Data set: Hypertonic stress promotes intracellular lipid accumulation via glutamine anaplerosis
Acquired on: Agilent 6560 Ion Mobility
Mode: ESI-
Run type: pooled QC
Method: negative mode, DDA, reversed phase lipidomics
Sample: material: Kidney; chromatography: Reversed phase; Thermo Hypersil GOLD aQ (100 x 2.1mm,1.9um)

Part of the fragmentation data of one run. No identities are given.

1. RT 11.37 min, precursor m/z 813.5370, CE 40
main peaks, >20%: [710.039,693.031,590.993,464.031,449.997,329.250,279.226,215.993,194.001,161.002]

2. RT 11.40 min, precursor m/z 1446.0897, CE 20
main peaks, >20%: [1446.077,745.549,745.497,685.522]
other peaks, <20%: [1386.091,1133.449,966.695,746.487,337.994,271.020]

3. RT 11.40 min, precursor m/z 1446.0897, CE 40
main peaks, >20%: [745.495,685.528]
other peaks, <20%: [956.881,824.055,717.481,688.491,686.527,604.004,599.787,516.009]

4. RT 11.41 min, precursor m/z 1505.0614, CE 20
main peaks, >20%: [1505.045,1486.582,1276.134,1159.781,905.023,775.529,774.531,715.513,714.511,167.107]

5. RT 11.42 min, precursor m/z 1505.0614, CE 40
main peaks, >20%: [1075.068,982.007,913.953,775.533,745.505,715.510,714.502,350.985,232.991,194.971]

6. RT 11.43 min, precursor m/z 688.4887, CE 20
main peaks, >20%: [668.055,465.006,433.008,387.027,377.021,353.003,255.225,254.221,253.218]
other peaks, <20%: [461.009]

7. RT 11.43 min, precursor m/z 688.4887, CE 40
main peaks, >20%: [510.983,495.040,447.017,418.969,407.977,261.021,254.216,253.215,207.135]
other peaks, <20%: [564.961]

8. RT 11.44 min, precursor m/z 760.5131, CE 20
main peaks, >20%: [760.517,700.487,661.047,617.990,597.020,487.960,482.981,460.279,268.232,253.215]

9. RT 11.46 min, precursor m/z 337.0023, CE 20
main peaks, >20%: [319.018,296.977,232.983,209.017,173.003,166.990,126.018,116.997]
other peaks, <20%: [292.786,253.210]

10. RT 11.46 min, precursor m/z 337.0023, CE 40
main peaks, >20%: [240.986,228.988,217.028,190.991,178.003,140.998,108.991]
other peaks, <20%: [298.873,188.988,139.002]

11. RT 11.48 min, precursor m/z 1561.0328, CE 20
main peaks, >20%: [857.516]
other peaks, <20%: [1561.016,1543.085,1518.354,1477.012,859.521,858.517,807.502,509.214,106.389]

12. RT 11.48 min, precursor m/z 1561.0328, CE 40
main peaks, >20%: [857.520]
other peaks, <20%: [1278.959,1258.102,858.520,831.481,649.094,639.036,310.328,267.369,240.991]

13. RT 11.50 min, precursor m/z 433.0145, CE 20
main peaks, >20%: [373.001,332.998,329.980,328.996,308.990,288.991,257.007,244.985,229.005,113.060]

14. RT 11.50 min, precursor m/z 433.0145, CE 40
main peaks, >20%: [332.981,308.990,292.980,288.994,240.989,218.985,195.996]
other peaks, <20%: [312.279,214.990,180.987]

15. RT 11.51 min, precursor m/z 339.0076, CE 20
main peaks, >20%: [277.252,276.990,268.980,240.990,236.997,178.995,175.032,166.988,139.076,132.989]

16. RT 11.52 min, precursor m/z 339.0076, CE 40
main peaks, >20%: [182.999,169.995,151.002]
other peaks, <20%: [333.759,310.912,308.936,278.990,204.005,169.035,154.876]

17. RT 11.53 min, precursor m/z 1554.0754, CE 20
main peaks, >20%: [1554.077,1483.758,1410.097,824.552,774.532,130.049,119.082]
other peaks, <20%: [1539.237,1179.091,596.099]

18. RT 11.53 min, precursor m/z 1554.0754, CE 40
main peaks, >20%: [1002.388,824.544,790.528,774.522,764.522,714.504,303.232,273.134,253.218]
other peaks, <20%: [1313.080]

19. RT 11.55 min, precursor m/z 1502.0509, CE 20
main peaks, >20%: [1502.059,1276.049,1150.381,1071.592,905.569,798.531,772.526,771.515]
other peaks, <20%: [1379.105,662.468]

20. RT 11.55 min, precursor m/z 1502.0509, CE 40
main peaks, >20%: [798.537,797.528,772.515,771.522,745.540,714.505,585.133,279.233]
other peaks, <20%: [989.978,322.975]

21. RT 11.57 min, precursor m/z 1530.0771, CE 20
main peaks, >20%: [1530.072,1406.127,800.547,774.530,740.517,192.990,113.059]
other peaks, <20%: [1086.185,765.520,641.994]

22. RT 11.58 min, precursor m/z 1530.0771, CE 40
main peaks, >20%: [1306.965,800.536,799.521,741.524,740.521,714.506,442.007,306.976,305.249,261.252]

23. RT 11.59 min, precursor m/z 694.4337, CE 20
main peaks, >20%: [634.415,530.970,490.992,451.003,315.027,314.987,304.237,255.231,227.199,171.100]

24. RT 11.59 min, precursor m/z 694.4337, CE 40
main peaks, >20%: [450.978,437.005,420.996,403.995,393.981,341.024,256.241,171.105,158.988,120.989]

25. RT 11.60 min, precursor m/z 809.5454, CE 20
main peaks, >20%: [750.534,749.533,333.030,328.236]
other peaks, <20%: [680.022,621.057,327.231,185.026,153.996,152.996]

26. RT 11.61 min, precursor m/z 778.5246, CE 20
main peaks, >20%: [778.515,718.533]
other peaks, <20%: [714.372,573.993,555.003,491.831,392.352,322.121,255.229,253.210]

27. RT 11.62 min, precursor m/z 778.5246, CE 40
main peaks, >20%: [778.514,527.044,142.992]
other peaks, <20%: [659.010,592.994,502.021,419.014,410.666,255.218,227.199]

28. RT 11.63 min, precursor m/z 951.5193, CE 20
main peaks, >20%: [883.534]
other peaks, <20%: [884.535,828.041,812.094,739.035,439.012,411.002,391.974,361.010,143.073]

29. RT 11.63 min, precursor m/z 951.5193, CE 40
main peaks, >20%: [883.537,624.966,579.298,545.001,371.006,303.233,281.252,255.023,241.012,152.995]

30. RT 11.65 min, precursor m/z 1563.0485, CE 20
main peaks, >20%: [1563.040,833.519]
other peaks, <20%: [1091.058,859.541,834.559,834.514,807.489,798.545,737.097,252.857]

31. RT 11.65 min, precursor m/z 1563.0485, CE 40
main peaks, >20%: [833.519]
other peaks, <20%: [1470.778,1407.087,834.520,807.513,774.541,769.497,629.004,601.028,347.246]

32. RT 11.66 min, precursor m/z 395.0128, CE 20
main peaks, >20%: [354.987,351.339,332.125,250.992,242.987,231.046,160.998]
other peaks, <20%: [337.402,308.800,216.056]

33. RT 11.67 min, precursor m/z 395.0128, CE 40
main peaks, >20%: [268.980,247.000,240.984,230.993,211.001,207.007,202.989,194.985,176.995,156.987]

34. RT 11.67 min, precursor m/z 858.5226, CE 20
main peaks, >20%: [858.523]
other peaks, <20%: [812.988,634.991,632.044,572.288,389.216,298.039,256.241,241.215,181.157]

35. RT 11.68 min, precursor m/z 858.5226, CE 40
main peaks, >20%: [858.518,579.290,304.235,303.232,281.243,279.234,277.216,255.231,242.014,152.996]

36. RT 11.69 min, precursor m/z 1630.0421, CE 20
main peaks, >20%: [883.533]
other peaks, <20%: [1630.028,1619.673,1466.516,1445.228,1077.098,909.554,884.532,774.526,714.512]

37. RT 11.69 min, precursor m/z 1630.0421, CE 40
main peaks, >20%: [884.531,883.534]
other peaks, <20%: [1619.567,1511.107,1210.411,894.553,840.541,833.518,805.624,239.279]

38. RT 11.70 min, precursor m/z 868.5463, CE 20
main peaks, >20%: [868.538,112.984]
other peaks, <20%: [790.531,685.010,647.008,644.137,532.991,369.017,303.230,191.034]

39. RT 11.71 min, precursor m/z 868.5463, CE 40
main peaks, >20%: [654.987,584.994,555.751,540.295,526.008,525.015,473.283,404.260,349.026,309.014]

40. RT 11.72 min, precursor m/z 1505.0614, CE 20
main peaks, >20%: [1505.066,775.530,774.525,715.512]
other peaks, <20%: [1485.111,800.551,758.418,747.516,733.471,714.512]

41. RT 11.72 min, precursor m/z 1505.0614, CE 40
main peaks, >20%: [922.282,775.535,715.513,714.506,373.625,254.223,249.953]
other peaks, <20%: [758.494,456.988,253.212]

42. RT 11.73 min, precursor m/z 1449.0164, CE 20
main peaks, >20%: [1449.020,745.500,719.485]
other peaks, <20%: [1265.073,1051.790,774.542,748.512,747.505,746.506,674.254]

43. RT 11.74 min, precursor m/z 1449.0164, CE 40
main peaks, >20%: [745.503]
other peaks, <20%: [1288.989,746.507,719.660,719.484,451.270,394.017,389.211,281.250,253.218]

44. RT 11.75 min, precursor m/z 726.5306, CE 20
main peaks, >20%: [726.531,496.999,274.271,249.984,241.217,178.994,140.016]
other peaks, <20%: [658.958,496.049,350.993]

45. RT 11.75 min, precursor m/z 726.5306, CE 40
main peaks, >20%: [274.279,152.995]
other peaks, <20%: [458.984,388.999,380.009,362.002,352.982,298.988,284.999,275.280]

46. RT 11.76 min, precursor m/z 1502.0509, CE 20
main peaks, >20%: [1502.049,746.505,745.501]
other peaks, <20%: [1462.088,1355.963,896.043,797.531,717.843,598.933,170.676]

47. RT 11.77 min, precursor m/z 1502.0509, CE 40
main peaks, >20%: [746.505,745.502]
other peaks, <20%: [1192.118,760.496,747.504,740.520,732.488,721.505,379.002,248.978]

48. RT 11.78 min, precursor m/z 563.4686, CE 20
main peaks, >20%: [417.012,400.026,386.984,358.988,339.022,316.991,311.296,249.188,225.020,148.981]

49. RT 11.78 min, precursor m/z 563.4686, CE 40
main peaks, >20%: [356.991,354.983,338.977,334.974,328.960,308.974,291.005,260.981,246.997,152.996]

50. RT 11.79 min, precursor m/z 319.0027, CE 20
main peaks, >20%: [298.970,254.978,227.219,217.105,173.024,154.987,132.987,130.989,116.995,108.988]

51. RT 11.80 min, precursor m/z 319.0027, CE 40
main peaks, >20%: [278.986,247.742,210.999,190.992,162.997,135.005,110.120,108.948,104.994,103.001]

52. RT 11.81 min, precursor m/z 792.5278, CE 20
main peaks, >20%: [792.517,693.467,626.084,502.974,329.249,303.230,112.985]
other peaks, <20%: [543.073,520.978,253.212]

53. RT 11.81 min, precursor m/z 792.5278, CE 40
main peaks, >20%: [303.234,253.217]
other peaks, <20%: [564.981,481.994,439.990,430.994,415.996,327.232,263.326,191.010]

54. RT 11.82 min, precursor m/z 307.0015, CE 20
main peaks, >20%: [266.991,247.035,227.011,197.989,128.991,116.994]
other peaks, <20%: [303.101,203.013,183.941,182.985]

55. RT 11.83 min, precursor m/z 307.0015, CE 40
main peaks, >20%: [148.988,138.998,126.998]
other peaks, <20%: [305.055,301.204,280.741,224.810,181.188,173.911,142.890]

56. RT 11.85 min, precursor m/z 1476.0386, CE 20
main peaks, >20%: [1476.038,1448.173,1403.075,1201.092,910.987,771.519,758.499,747.525,746.500,745.497]

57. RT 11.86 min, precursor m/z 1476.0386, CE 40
main peaks, >20%: [771.521,758.486,747.519,746.508,745.502,279.235,159.105]
other peaks, <20%: [885.148,720.479,425.016]

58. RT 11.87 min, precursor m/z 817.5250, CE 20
main peaks, >20%: [817.521]
other peaks, <20%: [798.991,693.069,659.601,624.029,594.042,591.002,506.986,341.018,277.215]

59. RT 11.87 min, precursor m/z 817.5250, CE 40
main peaks, >20%: [817.519,597.056,484.003,433.196,377.243,319.970,277.217,263.165,241.006,180.991]

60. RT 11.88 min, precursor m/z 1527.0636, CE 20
main peaks, >20%: [1527.063,771.520,501.276,488.991]
other peaks, <20%: [1431.198,1093.044,798.545,772.518,770.038,766.538]
